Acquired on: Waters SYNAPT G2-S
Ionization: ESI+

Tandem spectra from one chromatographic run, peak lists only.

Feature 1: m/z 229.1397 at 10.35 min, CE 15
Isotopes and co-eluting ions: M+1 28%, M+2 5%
large (above 10% of base peak) at m/z 124.088 136.039 137.093 144.073 148.974 149.073 149.093 160.033 174.101 174.108 174.128 190.095 190.136 203.099 224.225 229.142.

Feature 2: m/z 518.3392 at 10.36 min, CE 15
large (above 10% of base peak) at m/z 518.334.
small (below 10%) at m/z 138.946 282.689 368.301 372.779 420.443.

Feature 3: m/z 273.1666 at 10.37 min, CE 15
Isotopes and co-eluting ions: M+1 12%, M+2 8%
large (above 10% of base peak) at m/z 120.056 129.016 144.080 149.072 170.962 180.079 188.067 190.121 191.109 201.152 214.131 273.167.

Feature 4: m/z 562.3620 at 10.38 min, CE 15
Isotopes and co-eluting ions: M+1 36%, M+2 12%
large (above 10% of base peak) at m/z 360.168 361.022 419.274 483.586 493.403 494.912 503.419 509.293 516.451 562.354.

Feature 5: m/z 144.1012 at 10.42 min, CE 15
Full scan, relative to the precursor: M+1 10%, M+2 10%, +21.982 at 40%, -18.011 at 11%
large (above 10% of base peak) at m/z 103.955 105.942 105.953 107.095 144.100.

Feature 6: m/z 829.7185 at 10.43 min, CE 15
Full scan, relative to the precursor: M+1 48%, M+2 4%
large (above 10% of base peak) at m/z 395.247 413.022 432.038 442.436 452.308 516.784 540.432 561.485 574.415 672.596 695.709 745.570 757.587 766.203 829.707 829.727.
small (below 10%) at m/z 291.013 552.498.

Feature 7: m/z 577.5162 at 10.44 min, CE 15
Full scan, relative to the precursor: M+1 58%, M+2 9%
large (above 10% of base peak) at m/z 153.051 184.981 288.189 300.845 317.203 335.779 342.381 354.318 396.945 447.305 486.870 570.287 572.581 577.514.

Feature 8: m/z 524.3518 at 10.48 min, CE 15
large (above 10% of base peak) at m/z 122.129 182.032 205.905 234.041 275.240 276.984 287.836 303.094 361.309 385.414 403.132 468.962 470.224 474.837 480.815 507.230 507.612 524.357.

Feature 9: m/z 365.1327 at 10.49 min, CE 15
large (above 10% of base peak) at m/z 140.076 184.924 185.132 192.047 199.837 244.094 244.251 249.040 278.130 294.943 323.139 355.411 365.135.

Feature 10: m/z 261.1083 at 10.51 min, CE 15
large (above 10% of base peak) at m/z 133.098 145.031 179.121 179.129 206.083 219.253 245.163 261.109.

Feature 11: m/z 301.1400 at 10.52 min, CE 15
large (above 10% of base peak) at m/z 145.103 147.102 159.115 193.075 204.177 216.176 255.157 286.139.

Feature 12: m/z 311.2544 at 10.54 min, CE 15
large (above 10% of base peak) at m/z 119.085 146.888 163.899 167.078 185.979 193.988 198.804 213.179 220.082 239.934 241.820 245.834 270.290 273.922 274.257 276.827 295.155 296.001.

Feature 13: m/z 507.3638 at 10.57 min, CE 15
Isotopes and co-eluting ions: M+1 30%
large (above 10% of base peak) at m/z 133.012 133.087 323.180 357.968 462.772 505.283 507.358 507.369.

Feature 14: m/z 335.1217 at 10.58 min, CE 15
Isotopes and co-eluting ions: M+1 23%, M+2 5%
large (above 10% of base peak) at m/z 133.101 134.093 147.073 174.123 192.089 202.150 207.066 279.121 288.174 297.843 317.767 335.126.

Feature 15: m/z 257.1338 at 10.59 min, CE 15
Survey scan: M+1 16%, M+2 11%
large (above 10% of base peak) at m/z 107.058 111.042 142.075 169.072 173.079 174.103 174.112 181.089 184.109 185.094 199.098 216.121 257.134.

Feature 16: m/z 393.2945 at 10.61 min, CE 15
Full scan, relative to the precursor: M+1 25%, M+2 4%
large (above 10% of base peak) at m/z 393.293.
small (below 10%) at m/z 104.011 139.087 139.151 191.245 219.842 254.830 281.172 311.119 315.032 315.226 331.154 334.887 340.086 345.301 354.358 356.151 362.321.

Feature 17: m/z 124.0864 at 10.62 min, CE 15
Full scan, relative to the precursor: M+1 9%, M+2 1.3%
large (above 10% of base peak) at m/z 104.477 105.947 124.085.

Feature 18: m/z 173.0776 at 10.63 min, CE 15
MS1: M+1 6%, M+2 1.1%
large (above 10% of base peak) at m/z 123.081 132.026 132.065 132.081 142.054 156.077 157.090 158.092.

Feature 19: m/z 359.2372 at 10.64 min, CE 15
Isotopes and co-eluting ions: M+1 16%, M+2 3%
large (above 10% of base peak) at m/z 359.238.
small (below 10%) at m/z 183.848 224.032 271.866 285.132 289.172.

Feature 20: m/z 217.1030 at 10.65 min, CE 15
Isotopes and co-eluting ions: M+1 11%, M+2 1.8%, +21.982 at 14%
large (above 10% of base peak) at m/z 107.074 133.064 145.081 148.084 149.110 159.068 161.080 162.084 174.075 192.074.

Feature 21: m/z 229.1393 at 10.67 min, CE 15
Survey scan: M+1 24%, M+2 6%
large (above 10% of base peak) at m/z 101.116 117.047 133.077 135.035 142.983 144.871 147.102 148.086 157.064 160.113 183.048 188.092 188.115 188.143 196.109 215.136 223.163 224.820.

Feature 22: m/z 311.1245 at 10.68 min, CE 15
large (above 10% of base peak) at m/z 123.932 131.024 146.096 149.017 172.107 211.137 226.134 241.291 255.086 258.034 270.127 271.173 273.297 290.295.

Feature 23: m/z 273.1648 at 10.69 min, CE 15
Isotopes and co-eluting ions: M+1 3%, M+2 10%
large (above 10% of base peak) at m/z 150.056 151.081 160.115 174.101 201.043 202.907 230.138 231.129 241.149 258.165 258.186 273.168.

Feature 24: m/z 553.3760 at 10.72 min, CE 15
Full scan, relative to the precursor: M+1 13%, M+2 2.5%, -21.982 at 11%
large (above 10% of base peak) at m/z 553.377.
small (below 10%) at m/z 148.981 327.216 331.147 394.401 424.318 487.113 500.991 506.811 527.381 538.876 543.750.

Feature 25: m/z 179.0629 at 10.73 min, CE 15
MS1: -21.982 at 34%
large (above 10% of base peak) at m/z 121.088 135.011 136.021 136.107 138.099 155.061 179.061.

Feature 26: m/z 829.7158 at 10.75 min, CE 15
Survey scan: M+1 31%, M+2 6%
large (above 10% of base peak) at m/z 573.485 574.479 829.717.
small (below 10%) at m/z 118.864 217.014 236.795 243.293 483.741 504.990 508.947 552.497 562.781 587.461 635.092 693.822 772.921 781.048 786.600.

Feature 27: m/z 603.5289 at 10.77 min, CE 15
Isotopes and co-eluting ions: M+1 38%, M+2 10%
large (above 10% of base peak) at m/z 139.073 169.157 207.892 371.337 415.869 425.953 469.034 480.401 487.112 523.659 537.442 554.675 565.450 603.531.
small (below 10%) at m/z 217.104 477.340 545.457 597.870.

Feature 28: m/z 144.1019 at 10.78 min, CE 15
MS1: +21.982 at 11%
large (above 10% of base peak) at m/z 144.101.

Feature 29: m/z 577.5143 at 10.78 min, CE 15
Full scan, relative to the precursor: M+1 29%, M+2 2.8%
large (above 10% of base peak) at m/z 180.948 258.246 266.252 276.236 301.218 302.140 445.973 507.247 577.506 577.517.

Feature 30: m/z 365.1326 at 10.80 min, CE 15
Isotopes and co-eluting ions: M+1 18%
large (above 10% of base peak) at m/z 163.983 175.078 205.957 208.099 219.191 223.084 224.939 233.066 235.001 264.104 279.087 287.039 287.305 315.001 331.724 336.412 349.799 365.132.

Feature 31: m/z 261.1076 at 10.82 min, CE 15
large (above 10% of base peak) at m/z 135.090 143.883 149.082 160.110 164.098 174.034 176.109 251.926.

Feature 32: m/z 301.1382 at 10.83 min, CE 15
large (above 10% of base peak) at m/z 160.062 172.055 178.070 202.872 244.132 246.119 257.128 267.155 301.142.

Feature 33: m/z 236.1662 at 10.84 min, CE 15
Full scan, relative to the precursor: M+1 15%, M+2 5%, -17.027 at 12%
large (above 10% of base peak) at m/z 196.099 208.110 220.099.

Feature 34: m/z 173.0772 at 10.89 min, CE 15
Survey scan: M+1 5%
large (above 10% of base peak) at m/z 108.069 111.979 126.129 142.080 158.091 171.094 173.080.

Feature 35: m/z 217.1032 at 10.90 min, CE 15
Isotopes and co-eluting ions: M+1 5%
large (above 10% of base peak) at m/z 121.062 125.093 132.052 143.073 145.076 145.099 150.037 150.103 160.070 160.085 161.109 164.114 172.113 175.084 200.080 205.086.

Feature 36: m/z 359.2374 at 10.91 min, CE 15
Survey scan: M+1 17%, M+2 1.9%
large (above 10% of base peak) at m/z 196.111 359.237.
small (below 10%) at m/z 114.076 132.104 305.030.

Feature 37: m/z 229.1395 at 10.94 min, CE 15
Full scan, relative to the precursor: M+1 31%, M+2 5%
large (above 10% of base peak) at m/z 103.935 107.061 128.061 129.118 129.979 141.990 147.081 148.087 151.097 156.067 157.085 167.960 169.177 173.080 175.120 210.997 213.181 229.141.

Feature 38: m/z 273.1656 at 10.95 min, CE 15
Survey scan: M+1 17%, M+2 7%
large (above 10% of base peak) at m/z 120.081 121.075 122.069 131.085 132.039 140.864 147.097 147.946 150.895 151.121 179.921 185.095 201.090.

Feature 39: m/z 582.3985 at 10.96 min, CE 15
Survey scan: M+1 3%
large (above 10% of base peak) at m/z 177.053 398.853 427.277 457.224 483.305 486.793 561.866 582.393 582.404.
small (below 10%) at m/z 172.094 265.114 330.182 362.192 561.451 565.526.

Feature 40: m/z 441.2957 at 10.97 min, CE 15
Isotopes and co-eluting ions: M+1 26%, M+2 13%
large (above 10% of base peak) at m/z 108.064 240.118 316.153 337.220 360.976 362.918 425.504 441.294.

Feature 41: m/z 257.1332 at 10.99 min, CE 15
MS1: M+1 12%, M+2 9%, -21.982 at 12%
large (above 10% of base peak) at m/z 107.077 126.859 130.159 135.090 152.984 155.993 173.083 188.872 211.917 216.141 220.074 222.272 223.854 226.278 229.924 241.144 242.184 255.310.

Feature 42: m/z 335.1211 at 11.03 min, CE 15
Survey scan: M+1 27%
large (above 10% of base peak) at m/z 147.081 148.087 216.916 219.135 240.812 267.094 299.869 328.657.

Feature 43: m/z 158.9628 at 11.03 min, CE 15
large (above 10% of base peak) at m/z 115.053 142.059 143.067 144.077 157.090.

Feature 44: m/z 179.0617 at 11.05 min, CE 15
large (above 10% of base peak) at m/z 134.076 135.011 135.092 136.019 140.038 152.057 163.034 179.063.

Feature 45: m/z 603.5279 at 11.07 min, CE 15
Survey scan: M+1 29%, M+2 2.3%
large (above 10% of base peak) at m/z 164.026 209.130 278.137 331.129 374.399 399.289 416.368 432.844 447.154 452.410 474.069 475.985 490.668 523.550 536.773 553.935 593.516 603.530.

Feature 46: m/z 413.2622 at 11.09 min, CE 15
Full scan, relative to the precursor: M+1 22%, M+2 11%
large (above 10% of base peak) at m/z 104.104 185.121 229.048 248.154 352.096 373.268 413.258.

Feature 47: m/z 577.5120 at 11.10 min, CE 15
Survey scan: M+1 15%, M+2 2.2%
large (above 10% of base peak) at m/z 155.066 405.221 429.707 429.750 562.371 577.511.
small (below 10%) at m/z 364.311 568.273.

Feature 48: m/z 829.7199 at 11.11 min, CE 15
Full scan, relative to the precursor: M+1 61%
large (above 10% of base peak) at m/z 138.104 240.239 529.825 551.493 551.503 552.487 552.504 559.435 573.487 590.907 687.504 697.481 723.145 803.091 829.723.
small (below 10%) at m/z 223.979 415.246 573.469.

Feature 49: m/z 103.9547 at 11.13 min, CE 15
large (above 10% of base peak) at m/z 100.714.

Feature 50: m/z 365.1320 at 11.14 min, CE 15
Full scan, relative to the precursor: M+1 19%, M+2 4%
large (above 10% of base peak) at m/z 169.988 225.030 236.040 300.738 309.165 323.346.

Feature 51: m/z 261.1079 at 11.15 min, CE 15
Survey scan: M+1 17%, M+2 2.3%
large (above 10% of base peak) at m/z 230.186.

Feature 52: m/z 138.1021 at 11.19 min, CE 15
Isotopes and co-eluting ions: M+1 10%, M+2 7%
large (above 10% of base peak) at m/z 138.094.

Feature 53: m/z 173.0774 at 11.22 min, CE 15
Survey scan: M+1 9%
large (above 10% of base peak) at m/z 105.067 129.058 130.062 132.081 133.065 144.080 145.081 153.059 159.098 173.076.

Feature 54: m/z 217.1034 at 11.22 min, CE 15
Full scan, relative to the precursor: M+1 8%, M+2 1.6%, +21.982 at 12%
large (above 10% of base peak) at m/z 117.070 118.066 119.084 131.061 141.009 146.081 159.098 162.101 173.097 217.102.

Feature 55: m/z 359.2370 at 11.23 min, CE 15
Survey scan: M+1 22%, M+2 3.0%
large (above 10% of base peak) at m/z 123.116 134.095 359.241.
small (below 10%) at m/z 160.859 237.896 251.129 311.082.

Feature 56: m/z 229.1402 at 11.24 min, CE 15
large (above 10% of base peak) at m/z 106.065 133.035 134.091 174.127 199.094 200.120 202.123.

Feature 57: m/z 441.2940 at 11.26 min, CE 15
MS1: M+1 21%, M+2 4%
large (above 10% of base peak) at m/z 132.086 132.100 148.851 204.191 212.923 240.126 305.688 314.061 321.210 363.385 367.890 373.119 397.691 409.291 428.017 432.174 433.924 441.292.

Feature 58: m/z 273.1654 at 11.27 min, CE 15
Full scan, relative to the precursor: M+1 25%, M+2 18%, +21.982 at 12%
large (above 10% of base peak) at m/z 121.066 122.059 133.074 135.956 148.083 150.054 151.088 190.131 202.158 220.065 234.158 273.167.

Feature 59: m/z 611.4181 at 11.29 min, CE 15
large (above 10% of base peak) at m/z 282.051 285.040 356.062 356.076 357.068 357.881 368.854 396.087 489.058 553.973 553.994 556.427 559.601 573.495 580.919 594.729 611.410 611.425.

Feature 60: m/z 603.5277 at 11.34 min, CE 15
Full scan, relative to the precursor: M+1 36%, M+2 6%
large (above 10% of base peak) at m/z 167.145 223.072 231.819 300.927 422.972 425.024 428.710 437.124 499.052 503.414 504.301 603.527.
small (below 10%) at m/z 234.966 383.875 387.396 469.887 530.031 530.569.

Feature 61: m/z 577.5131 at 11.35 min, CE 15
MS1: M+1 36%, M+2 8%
large (above 10% of base peak) at m/z 101.093 193.017 239.991 244.892 247.241 300.173 320.294 380.886 402.747 408.432 437.784 459.440 469.264 469.767 503.888 507.021 522.409 577.509.

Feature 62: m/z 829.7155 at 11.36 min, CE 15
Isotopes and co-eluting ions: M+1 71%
large (above 10% of base peak) at m/z 829.719.
small (below 10%) at m/z 208.843 228.196 260.859 266.078 414.454 484.990 510.467 551.509 573.477 574.481 581.085 602.513 653.399 709.986 715.181 771.806 785.873.

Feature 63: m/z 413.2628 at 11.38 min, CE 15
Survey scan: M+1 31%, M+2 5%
large (above 10% of base peak) at m/z 117.468 127.125.

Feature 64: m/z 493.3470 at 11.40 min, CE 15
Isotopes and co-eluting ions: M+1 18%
large (above 10% of base peak) at m/z 121.914 134.063 144.186 230.982 248.948 274.177 279.894 328.256 341.238 349.231 351.231 373.019 393.878 394.406 418.490 479.151 487.491 493.343.

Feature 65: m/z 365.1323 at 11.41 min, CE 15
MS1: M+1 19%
large (above 10% of base peak) at m/z 104.900 171.794 209.115 236.973 248.939 295.154 325.266 349.168.

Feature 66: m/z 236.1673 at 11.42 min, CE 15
large (above 10% of base peak) at m/z 121.098 121.104 177.102.

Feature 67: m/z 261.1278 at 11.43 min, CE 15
large (above 10% of base peak) at m/z 119.072 179.119 191.089 212.047 219.081 219.135 220.078 222.139.

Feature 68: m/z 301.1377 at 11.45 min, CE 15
large (above 10% of base peak) at m/z 107.992 111.024 129.065 139.933 169.053 171.950 175.136 192.188 201.822 217.199 223.754 236.014 244.300 250.805 255.153 284.115 287.342 292.834.

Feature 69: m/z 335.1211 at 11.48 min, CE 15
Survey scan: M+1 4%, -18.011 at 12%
large (above 10% of base peak) at m/z 110.094 119.082 212.130 213.113 221.096 260.203 292.124 294.036.

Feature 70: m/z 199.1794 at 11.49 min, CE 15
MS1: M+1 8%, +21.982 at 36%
large (above 10% of base peak) at m/z 129.055 157.092 169.101 181.088 183.092.

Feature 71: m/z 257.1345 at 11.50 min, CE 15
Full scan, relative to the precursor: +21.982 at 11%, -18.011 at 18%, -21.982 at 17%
large (above 10% of base peak) at m/z 129.067 138.164 159.045 159.090 175.072 197.072 200.142 257.134.

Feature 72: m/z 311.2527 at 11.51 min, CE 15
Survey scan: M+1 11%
large (above 10% of base peak) at m/z 123.041 191.071 203.102 271.198 286.214 294.166.

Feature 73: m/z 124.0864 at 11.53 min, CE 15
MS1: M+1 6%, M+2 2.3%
large (above 10% of base peak) at m/z 100.018 104.871 113.876 124.086.

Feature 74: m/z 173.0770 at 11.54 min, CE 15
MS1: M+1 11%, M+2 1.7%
large (above 10% of base peak) at m/z 115.053 125.133 131.077 132.083 144.080 157.074 158.093 159.999.
